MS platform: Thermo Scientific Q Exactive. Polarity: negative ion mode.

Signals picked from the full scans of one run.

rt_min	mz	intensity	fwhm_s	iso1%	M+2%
11.22	96.961	4.7e5	6	-	-
11.22	98.974	3.6e5	11	-	-
11.22	148.906	1.2e5	4	-	-
11.23	122.025	7.8e4	4	-	-
11.25	119.017	4.8e5	4	-	-
11.25	573.966	5.3e4	23	-	-
11.28	140.964	6.6e4	5	-	-
11.28	78.936	5.9e4	7	-	-
11.30	97.000	3.5e5	4	-	-
11.32	96.939	3.5e5	14	-	-
11.32	378.012	9.1e4	25	-	-
11.32	173.104	8.0e4	24	-	-
11.33	119.018	4.9e5	5	-	-
11.33	280.035	2.9e5	34	-	-
11.33	135.045	1.1e5	15	-	-
11.33	475.989	8.6e4	25	-	-
11.34	122.985	4.7e4	33	-	-
11.37	96.960	3.3e5	4	-	-
11.37	96.939	2.9e5	4	-	-
11.37	98.974	2.9e5	4	-	-
11.38	148.906	1.2e5	4	-	-
11.39	140.964	6.7e4	19	-	-
11.39	123.858	5.0e4	27	-	-
11.41	118.993	2.3e5	9	-	-
11.45	199.170	1.8e5	368	-	-
11.45	122.025	7.2e4	12	-	-
11.47	256.236	1.9e5	217	-	-
11.48	148.906	1.3e5	5	-	-
11.49	122.025	6.3e4	3	-	-
11.50	98.974	2.6e5	12	-	-
11.52	96.939	2.4e5	5	-	-
11.53	122.025	7.8e4	10	-	-
11.55	171.139	2.0e5	368	-	-
11.55	227.202	1.1e5	223	-	-
11.56	141.071	7.3e4	23	-	-
11.59	709.121	7.3e4	20	-	-
11.60	157.123	3.8e5	372	-	-
11.60	101.061	2.4e5	327	-	-
11.60	143.108	2.1e5	365	-	-
11.60	134.866	1.8e5	95	-	-
11.60	335.024	9.4e4	10	-	-
11.60	671.056	7.5e4	15	-	-
11.60	306.067	6.5e4	12	-	-
11.60	205.160	6.3e4	76	-	-
11.60	185.154	5.8e4	209	-	-
11.61	136.863	1.2e5	90	-	-
11.61	148.906	1.0e5	4	-	-
11.61	765.041	7.8e4	14	-	-
11.62	115.077	2.0e5	384	-	-
11.62	182.989	4.7e4	15	-	-
11.63	134.865	2.7e5	97	-	-
11.63	670.062	1.3e5	12	-	-
11.63	613.139	8.2e4	14	-	-
11.63	123.857	5.2e4	43	-	-
11.64	135.045	1.2e5	20	-	-
11.65	105.955	2.5e5	37	-	-
11.65	119.077	2.3e5	10	-	-
11.66	132.868	4.1e5	101	-	-
11.68	96.976	4.8e4	17	-	-
11.69	122.025	7.5e4	3	-	-
11.70	96.939	2.2e5	7	-	-
11.70	140.963	7.2e4	13	-	-
11.70	269.248	5.2e4	91	-	-
11.71	96.960	2.5e5	14	-	-
11.71	118.993	2.3e5	7	-	-
11.71	148.906	1.3e5	9	-	-
11.74	122.025	8.2e4	5	-	-
11.75	119.076	2.3e5	9	-	-
11.75	97.000	2.2e5	8	-	-
11.76	742.068	3.0e5	11	-	-
11.76	141.070	7.6e4	10	-	-
11.79	148.906	1.0e5	3	-	-
11.79	743.071	6.1e4	13	-	-
11.80	423.030	1.1e5	25	-	-
11.80	140.963	7.4e4	3	-	-
11.82	118.993	1.9e5	13	-	-
11.84	96.939	1.9e5	4	-	-
11.84	122.025	7.3e4	3	-	-
11.85	148.906	1.4e5	10	-	-
11.85	481.977	5.9e4	28	-	-
11.86	87.045	1.5e5	367	-	-
11.87	98.974	1.7e5	7	-	-
11.88	122.025	8.0e4	2	-	-
11.88	182.989	4.6e4	37	-	-
11.89	135.045	1.0e5	5	-	-
11.92	96.960	2.9e5	2	-	-
11.92	129.092	1.0e5	213	-	-
11.93	135.045	1.3e5	7	-	-
11.98	122.025	6.8e4	6	-	-
12.01	148.906	1.3e5	3	-	-
12.02	98.967	5.0e4	144	-	-
12.03	98.974	1.6e5	11	-	-
12.04	434.864	9.6e4	119	-	-
12.04	213.186	5.4e4	180	-	-
12.06	96.960	3.2e5	19	-	-
12.06	135.045	1.2e5	4	-	-
12.07	148.906	1.2e5	3	-	-
12.10	118.994	1.9e5	5	-	-
12.11	96.939	1.7e5	13	-	-
12.11	122.025	8.4e4	16	-	-
